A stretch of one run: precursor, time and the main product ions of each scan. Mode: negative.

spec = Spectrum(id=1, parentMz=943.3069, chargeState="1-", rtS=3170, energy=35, mz=[272.0510,371.2046,423.3960,501.2971,539.1851,566.0164,577.2775,623.4786,633.3759,635.3283,670.1684,681.4243,697.4691,698.9922,718.7619,734.3600,764.0150,765.5540,787.3139,814.2736,819.3909,851.5012,856.8523,857.5693,875.1202,880.4059,895.4272,897.2059,898.4982,899.5595,905.7440,907.2011,912.4977,920.8350,924.2854,925.3953], abundance=[11.5,9.7,9.0,10.6,10.5,16.3,10.3,18.3,11.2,11.3,28.4,23.3,15.0,19.0,25.7,9.3,17.3,11.1,10.5,22.5,9.3,8.9,10.0,17.4,10.1,10.3,13.8,15.7,21.0,11.5,8.8,19.2,10.2,11.2,18.3,100.0])

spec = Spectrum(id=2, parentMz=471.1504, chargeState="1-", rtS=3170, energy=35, mz=[142.9776,175.0672,221.7660,230.0705,243.2712,258.2624,268.7301,271.1658,309.1899,321.0068,322.2994,341.3807,342.2672,343.1854,350.1875,353.3568,365.3987,371.2136,376.4081,383.2519,385.2549,413.4040,424.3942,425.3310,427.4124,429.4817,434.1270,435.2674,442.4914,443.3398,453.3161,456.1223,461.8949], abundance=[4.0,3.5,7.1,10.0,3.2,8.9,3.7,10.9,13.6,11.2,3.2,13.2,10.7,100.0,4.9,7.8,5.5,6.8,4.3,12.2,15.3,3.8,5.0,16.5,20.4,4.4,4.5,13.9,5.2,6.2,39.9,11.7,3.8])

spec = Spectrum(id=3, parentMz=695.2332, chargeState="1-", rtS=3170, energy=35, mz=[327.2742,337.1347,338.1237,339.2309], abundance=[6.0,100.0,26.0,8.3])

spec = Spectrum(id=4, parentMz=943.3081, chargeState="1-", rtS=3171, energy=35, mz=[429.1306,452.0993,503.2482,528.3953,539.3551,540.9415,564.4061,581.1303,585.3326,591.1308,635.3260,636.4352,653.0545,667.2943,669.7978,671.1158,685.0944,711.2131,714.1702,762.2315,764.3506,765.2231,767.6749,778.5762,793.5401,797.5096,820.4044,857.5004,867.2497,895.4664,897.1631,898.5184,899.3537,907.4911,924.1612,925.3719], abundance=[21.3,33.3,25.7,38.3,37.3,18.5,21.0,21.3,19.2,17.3,17.4,19.0,24.7,23.0,15.9,41.9,70.7,36.3,27.5,22.3,66.1,100.0,16.1,38.8,18.1,52.8,38.9,33.6,25.0,55.4,19.8,53.8,98.4,23.0,35.4,89.4])

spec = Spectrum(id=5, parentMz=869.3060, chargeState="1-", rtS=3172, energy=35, mz=[254.1492,272.1631,306.1477,323.2250,420.2770,444.1350,562.3035,564.5333,578.3479,596.3195,722.1758,725.4308,740.2659,807.4045,825.2361,833.4216,851.2716], abundance=[5.6,17.2,13.0,3.2,5.5,4.5,37.6,4.5,9.5,100.0,5.8,7.9,79.7,6.2,12.5,3.3,60.0])

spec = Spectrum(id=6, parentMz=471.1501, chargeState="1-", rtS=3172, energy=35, mz=[255.2639,275.3074,278.9679,281.3091,289.1417,293.2148,305.9369,308.3792,335.1120,343.1576,358.2328,359.7095,363.1736,371.2394,373.3297,375.4477,385.2358,408.4034,413.4718,425.1330,427.3501,429.1008,434.4484,436.4749,439.0633,443.6512,451.2244,452.4064,453.2037,456.2505,457.2569], abundance=[3.5,6.3,7.8,7.6,20.1,6.6,4.9,10.1,3.6,100.0,5.4,9.4,9.3,10.1,7.1,8.5,7.5,3.1,5.5,17.7,43.9,4.6,7.3,7.3,3.2,3.2,6.5,3.2,47.2,6.1,14.7])

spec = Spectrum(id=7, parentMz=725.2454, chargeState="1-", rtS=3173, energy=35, mz=[204.9577,223.0724,247.1118,308.9867,327.2142,339.1814,367.1599,515.2023,680.6441,681.3716,707.2036], abundance=[5.1,7.0,3.1,3.8,3.6,7.2,100.0,9.5,7.4,15.4,5.0])

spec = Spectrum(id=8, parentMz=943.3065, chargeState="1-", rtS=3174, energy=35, mz=[353.2899,359.1473,426.6944,435.1632,468.5229,473.5242,504.4105,539.4868,553.2007,571.2271,611.3737,634.4055,635.6065,636.6153,649.4156,668.3918,699.4720,711.4664,715.4896,747.0180,765.2491,786.6833,791.3246,800.7813,814.3326,851.1307,860.3378,895.3925,899.0695,905.1360,905.8572,909.8218,911.3848,920.9802,925.0229,925.7539], abundance=[16.5,22.0,15.7,9.8,9.2,22.1,7.9,8.0,13.1,6.8,15.4,10.8,41.1,44.3,8.3,6.4,8.9,13.3,12.4,10.7,11.3,30.6,20.4,9.1,19.5,12.6,8.5,100.0,59.5,23.5,13.8,7.0,9.2,53.3,64.1,11.0])

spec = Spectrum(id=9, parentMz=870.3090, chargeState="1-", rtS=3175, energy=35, mz=[254.1920,272.2213,289.2046,304.2401,306.1652,307.1496,420.3051,562.2255,563.2495,564.2867,578.2822,579.1635,596.3090,597.3219,708.2900,722.2985,723.1865,725.4406,740.2983,741.2908,807.2997,825.3782,826.2243,833.2330,851.3166,852.3655], abundance=[7.9,27.9,6.6,6.2,20.6,3.4,3.6,65.3,22.7,4.9,4.7,5.5,100.0,40.8,3.6,5.2,5.8,13.5,70.0,40.6,10.6,9.6,5.7,8.6,50.6,32.2])

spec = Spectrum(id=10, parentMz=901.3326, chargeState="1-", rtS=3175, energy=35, mz=[272.0550,304.0474,306.2036,323.1703,434.3046,499.3189,518.2743,562.9221,594.3553,596.2570,610.1818,628.2758,643.4019,740.3031,754.3120,771.1404,772.3614,851.4283,857.2601,865.4178,869.2606,883.3055], abundance=[7.7,3.7,18.7,4.0,3.2,6.8,3.7,4.3,9.0,25.5,6.1,100.0,4.5,3.2,4.6,4.5,51.2,3.3,6.4,4.2,15.1,62.0])

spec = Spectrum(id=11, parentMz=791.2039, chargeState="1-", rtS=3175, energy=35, mz=[546.2720,588.2812,606.3045,730.4110,732.4611,745.2333,747.2863,772.5365], abundance=[5.6,3.4,5.0,3.1,9.2,3.3,100.0,3.5])

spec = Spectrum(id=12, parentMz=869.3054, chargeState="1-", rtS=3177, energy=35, mz=[254.1397,272.1115,273.1148,275.2668,289.1619,306.1927,307.1242,323.0710,389.2194,420.1096,562.2507,563.2359,564.3262,578.3099,596.2541,597.2640,722.3421,725.3495,740.2653,741.3401,807.3856,808.2998,825.3312,826.4865,833.2343,851.3303,852.3269], abundance=[7.2,26.8,4.5,5.0,3.0,26.7,4.0,6.2,3.5,4.7,88.0,23.3,5.9,9.9,100.0,22.7,6.5,11.3,81.8,23.1,13.4,6.8,15.8,3.7,4.2,79.5,21.4])

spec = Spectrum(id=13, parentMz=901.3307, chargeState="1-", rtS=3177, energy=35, mz=[254.0230,272.1742,304.1938,306.0794,323.1622,444.2575,476.1465,499.2086,578.2139,594.1727,596.3586,610.1287,628.3354,754.1927,772.2634,815.2510,839.3509,857.3481,869.4204,882.8545,883.4733], abundance=[3.1,10.9,4.6,25.8,4.0,4.4,4.5,4.8,4.2,13.6,36.8,9.1,100.0,5.8,62.3,3.3,3.2,11.4,13.4,21.6,55.5])

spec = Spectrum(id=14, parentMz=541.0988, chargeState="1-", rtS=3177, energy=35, mz=[202.9613,379.1964,497.2053,523.3734], abundance=[3.8,100.0,3.7,6.4])

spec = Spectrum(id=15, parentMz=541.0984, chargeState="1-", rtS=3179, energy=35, mz=[203.0992,204.1115,329.2935,343.2090,379.1389,433.4369,467.4184,473.1276,495.3370,496.5047,497.3215,523.4039], abundance=[11.5,6.2,4.4,5.7,100.0,3.3,3.3,4.1,5.8,3.8,9.2,4.4])

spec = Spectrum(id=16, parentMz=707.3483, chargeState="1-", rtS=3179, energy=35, mz=[457.4346,495.3778,531.3837,633.4749,671.4846,689.3768], abundance=[21.5,31.5,100.0,8.3,10.1,70.3])

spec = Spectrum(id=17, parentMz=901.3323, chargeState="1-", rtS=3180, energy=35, mz=[254.0653,272.1396,288.1720,303.9976,306.1594,321.3069,323.2334,355.3843,476.1119,499.2304,594.4117,596.3144,610.1386,628.2695,754.4595,772.4104,815.3577,857.3728,869.3170,870.7487,882.6807,883.4515], abundance=[5.1,12.5,3.0,3.5,32.8,3.0,5.1,3.2,6.7,6.6,13.6,29.5,8.1,100.0,9.0,67.9,3.3,7.2,15.6,3.7,15.3,48.3])

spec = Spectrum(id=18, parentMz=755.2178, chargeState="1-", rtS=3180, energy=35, mz=[355.3175,367.4553,393.7222,403.1605,417.3752,439.1448,443.2930,447.3011,449.3652,459.4447,535.6017,546.4468,547.3764,551.3950,563.5497,570.7161,574.3510,577.2993,608.2946,609.0632,617.3679,620.0766,625.6064,626.4012,636.3335,651.4156,666.4606,667.2621,692.7551,693.4133,709.4639,711.2678,719.1408,724.3614,737.2279,738.8208], abundance=[6.3,7.9,5.3,10.4,5.3,11.1,7.7,5.7,8.6,14.4,10.3,30.3,22.9,19.8,21.0,6.6,5.4,17.4,9.5,5.5,6.5,6.8,13.5,27.6,5.3,7.2,9.8,6.0,8.6,9.1,15.9,75.1,37.4,7.4,100.0,13.2])

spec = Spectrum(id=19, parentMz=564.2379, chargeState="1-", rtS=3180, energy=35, mz=[179.0674,254.1297,269.0985,270.0665,272.0992,312.0874,393.0134,401.4614,431.2313,432.1683,442.2974,444.2496,468.2588,486.2408,502.4203,520.3578,528.2945,546.2062], abundance=[5.2,4.6,100.0,82.6,47.5,6.4,8.3,3.4,5.0,17.3,3.9,5.3,6.6,31.2,22.3,65.4,19.9,9.1])

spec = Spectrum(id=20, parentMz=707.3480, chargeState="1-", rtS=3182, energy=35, mz=[457.4343,495.3917,531.4025,633.5067,671.3629,689.4938], abundance=[19.5,26.0,100.0,10.4,8.5,67.6])

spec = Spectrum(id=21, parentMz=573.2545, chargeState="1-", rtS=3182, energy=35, mz=[217.2647,220.1155,231.9525,233.0535,259.2402,296.3707,319.3504,327.2366,335.2204,369.3512,380.7405,393.2311,397.1912,421.7327,431.0496,441.1430,443.4430,451.2515,455.1132,487.2090,495.5099,498.3015,501.3301,503.5756,511.2745,513.7679,527.3082,529.0825,529.8697,539.1994,541.3308,546.3140,553.3680,555.1732,558.3568,566.5385], abundance=[16.1,8.7,19.1,9.9,18.4,36.5,15.1,22.0,13.3,12.5,7.3,21.4,8.3,12.9,13.2,11.3,19.2,11.5,11.9,11.3,14.5,7.4,14.8,35.2,15.8,44.2,30.1,100.0,13.9,22.0,30.3,13.2,39.4,64.6,24.9,11.1])

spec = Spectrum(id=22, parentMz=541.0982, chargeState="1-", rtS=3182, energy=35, mz=[203.1242,204.0806,245.1006,246.0631,370.3588,378.3448,379.1804,422.1703,437.4733,449.2652,495.3263,497.2958,498.1331,499.4482,523.0327,523.6954], abundance=[30.8,21.0,5.4,8.0,4.4,4.3,100.0,3.5,3.9,4.7,6.9,6.1,12.9,7.2,6.1,3.2])

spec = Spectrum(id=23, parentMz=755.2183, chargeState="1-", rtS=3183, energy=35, mz=[256.1505,297.1308,306.2214,321.9037,323.2550,367.3785,399.2083,403.2147,433.2733,465.4878,486.5476,510.3907,535.4471,547.0727,551.4322,559.4434,577.2545,587.0613,589.3889,596.5613,605.5004,607.2493,609.5075,625.6550,635.4987,643.0545,665.3747,709.5844,710.8506,711.4942,715.5575,718.2060,724.2974,725.6591,728.6730,737.3461], abundance=[14.2,15.0,11.1,16.9,13.5,23.4,19.5,11.7,16.5,18.6,26.1,20.9,28.3,16.6,16.0,22.0,43.7,13.3,10.9,12.0,11.4,24.5,20.2,14.8,32.0,11.1,13.0,36.2,100.0,88.0,20.1,12.0,12.9,21.5,14.9,79.2])

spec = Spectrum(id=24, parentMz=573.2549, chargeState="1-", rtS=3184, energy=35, mz=[209.9875,253.8771,343.3524,385.1482,392.9816,397.2241,429.0491,435.1826,437.3073,439.1819,462.8694,471.4354,473.3538,477.2108,484.9812,486.9057,487.5314,495.4108,501.7382,511.1706,513.3173,529.1506,537.2402,555.2077], abundance=[8.2,3.9,9.6,5.2,10.8,3.5,12.8,3.7,18.4,14.7,13.0,3.0,11.0,14.6,3.4,43.1,46.7,6.4,22.9,16.3,6.9,100.0,10.7,39.8])

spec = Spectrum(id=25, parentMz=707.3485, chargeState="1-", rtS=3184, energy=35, mz=[457.4741,495.4042,531.3868,633.3900,671.4603,689.4884], abundance=[19.6,30.2,100.0,9.4,7.6,69.6])

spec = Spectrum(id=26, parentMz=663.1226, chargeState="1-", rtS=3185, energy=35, mz=[415.2505,577.2430,619.1589,645.1932], abundance=[3.1,40.7,100.0,3.2])

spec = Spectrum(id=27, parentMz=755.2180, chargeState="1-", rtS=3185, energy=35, mz=[341.2897,367.2890,375.2975,413.9886,417.4748,436.3732,446.6603,447.4901,463.4515,545.3677,547.4960,551.3634,558.3375,563.2576,570.4274,579.3771,587.3889,593.1255,596.3141,607.3929,611.3773,634.1357,642.4833,650.7228,671.0714,693.1359,706.6122,709.2253,710.8511,711.4785,718.2551,719.2409,721.3000,726.0171,737.1656,739.0287], abundance=[9.9,11.5,8.4,11.3,12.4,7.1,17.2,15.7,14.0,9.1,16.0,43.1,10.3,15.6,9.1,6.8,20.9,18.4,11.3,11.4,8.9,7.8,9.5,16.4,7.9,17.2,20.3,22.9,18.6,65.5,7.6,23.7,8.1,13.6,100.0,21.3])

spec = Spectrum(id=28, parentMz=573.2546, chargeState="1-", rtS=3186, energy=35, mz=[233.0928,249.1819,346.1825,353.0515,392.0227,394.1073,407.4447,418.4091,423.2318,425.1310,427.3983,441.3122,447.0214,448.9933,451.2715,460.7090,477.3568,483.3685,485.2530,487.2147,495.2436,501.1052,502.3578,511.5062,516.5176,527.3215,529.2144,529.8892,535.4787,537.3766,539.4274,545.0372,555.1559,558.7175,564.3796], abundance=[3.0,9.1,4.9,8.9,10.5,9.5,7.2,5.3,8.5,10.4,12.9,13.2,4.5,26.4,13.1,3.6,9.1,5.7,3.6,36.5,17.3,17.2,3.7,4.3,16.6,4.8,100.0,4.4,25.1,9.3,8.4,7.4,36.2,8.5,6.4])

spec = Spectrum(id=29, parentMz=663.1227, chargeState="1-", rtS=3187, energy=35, mz=[415.1780,577.1852,618.6630,619.3201,645.1755], abundance=[3.2,39.3,7.8,100.0,3.2])

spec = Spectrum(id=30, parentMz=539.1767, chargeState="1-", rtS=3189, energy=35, mz=[160.0223,203.0497,245.0981,479.2643,497.1816], abundance=[4.6,100.0,11.7,6.7,35.2])

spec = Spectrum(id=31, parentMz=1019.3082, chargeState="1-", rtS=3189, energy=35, mz=[313.1247,436.3666,477.3261,647.0319,661.3193,684.9866,712.2192,775.3962,815.8472,871.6462,890.3042,899.3088,918.1128,923.2991,972.8458,975.8314,988.6404,989.4412,992.4576,1000.5272,1001.4644,1004.0176], abundance=[17.0,20.9,20.3,41.1,5.1,8.7,70.4,11.2,6.5,24.8,7.7,14.4,12.4,10.9,20.9,6.0,16.6,12.4,18.9,39.0,100.0,6.5])

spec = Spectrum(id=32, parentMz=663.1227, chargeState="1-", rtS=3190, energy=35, mz=[415.1578,577.2435,619.2279], abundance=[3.5,37.2,100.0])

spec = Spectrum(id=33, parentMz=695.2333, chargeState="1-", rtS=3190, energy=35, mz=[309.1641,327.0775,337.1225,338.1518,339.1500], abundance=[3.5,6.3,100.0,26.9,7.7])

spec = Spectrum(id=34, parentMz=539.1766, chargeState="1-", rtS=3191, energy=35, mz=[160.0424,203.0774,245.1567,479.3182,497.2032], abundance=[3.5,100.0,11.7,7.3,33.3])

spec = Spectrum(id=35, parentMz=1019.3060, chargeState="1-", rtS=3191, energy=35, mz=[369.1388,371.0998,447.0596,515.1480,517.2491,561.2543,579.4781,593.3109,667.0041,718.1972,727.3721,758.0068,775.3969,781.6388,823.2802,832.2900,833.3882,843.3896,876.3354,891.1680,899.3412,957.7378,959.1063,975.6702,989.3688,1001.3790], abundance=[7.6,23.6,10.2,10.7,6.9,17.2,37.1,17.3,28.0,19.3,34.3,20.6,4.7,9.2,23.6,9.6,23.7,12.8,20.5,26.1,7.6,20.9,33.8,24.5,70.6,100.0])

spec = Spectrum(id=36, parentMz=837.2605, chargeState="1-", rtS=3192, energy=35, mz=[311.1060,327.0916,463.2944,495.2210,511.3610,525.3351,625.3773,639.3000,655.3831,669.3192,687.2276,807.2011], abundance=[69.2,5.3,26.3,6.4,15.1,100.0,6.0,16.9,3.9,9.4,16.9,95.9])

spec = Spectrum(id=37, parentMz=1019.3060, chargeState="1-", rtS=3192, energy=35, mz=[385.1093,450.2874,451.0923,458.1196,503.2368,564.4427,647.4498,656.4521,711.5210,817.4382,857.3224,861.3381,864.3164,870.6240,872.9626,875.3429,899.2699,933.0308,942.4177,968.4664,974.1017,975.4108,976.3434,989.9934,1002.4272,1003.0679], abundance=[5.9,5.1,5.5,6.1,15.8,11.2,6.1,6.2,7.8,5.3,23.8,29.2,10.0,5.7,25.0,100.0,22.5,12.6,79.3,3.7,40.9,6.1,40.7,7.1,37.6,3.2])

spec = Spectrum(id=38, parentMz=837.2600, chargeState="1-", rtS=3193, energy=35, mz=[311.1889,463.2641,495.2485,511.3378,525.2531,625.3235,639.2309,655.2250,669.2853,687.2595,807.2906], abundance=[59.7,22.9,8.4,16.6,100.0,7.3,16.6,4.5,8.1,15.9,91.4])

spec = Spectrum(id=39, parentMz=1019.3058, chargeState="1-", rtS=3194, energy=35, mz=[307.3823,430.0134,504.3384,543.4694,548.2968,555.3813,561.5110,594.2736,620.4480,681.4918,733.3011,740.2752,744.9133,752.5792,795.2725,819.2905,823.3915,839.7454,851.1906,888.3845,899.2229,919.4844,926.4412,953.5596,973.5659,974.7224,975.4580,1001.6482,1004.5591], abundance=[9.4,7.5,20.3,15.1,26.5,23.8,14.2,11.4,3.5,14.2,18.5,13.2,14.5,3.7,11.3,14.9,14.7,21.4,26.7,3.1,28.2,5.2,7.5,25.1,5.1,53.5,18.7,100.0,16.7])

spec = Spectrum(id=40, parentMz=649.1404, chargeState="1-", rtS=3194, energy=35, mz=[215.1028,311.7713,313.1567,318.1372,339.2363,354.9460,417.2840,419.3705,427.2877,438.9735,457.2886,470.4100,473.3313,519.6199,531.3146,559.4120,562.9810,563.7302,569.3504,571.5005,577.2176,587.6223,589.5500,603.2559,605.1818,607.2241,626.8180,628.3303,631.2758], abundance=[3.8,4.1,34.2,3.1,9.6,6.0,10.6,5.3,4.6,15.8,13.8,5.1,33.9,5.6,3.8,5.0,17.3,4.3,6.3,4.0,6.7,3.1,18.3,19.5,100.0,5.4,3.3,14.3,12.0])

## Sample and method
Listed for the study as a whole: Petroselinum crispum, blank sample
MS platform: LTQ-FT (Thermo Fisher Scientific)
Sample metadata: treatment: cultivation shelf grown; organism: Petroselinum crispum; tissue: root; cultivar: Paramount
Study: LC-MS analysis of parsley
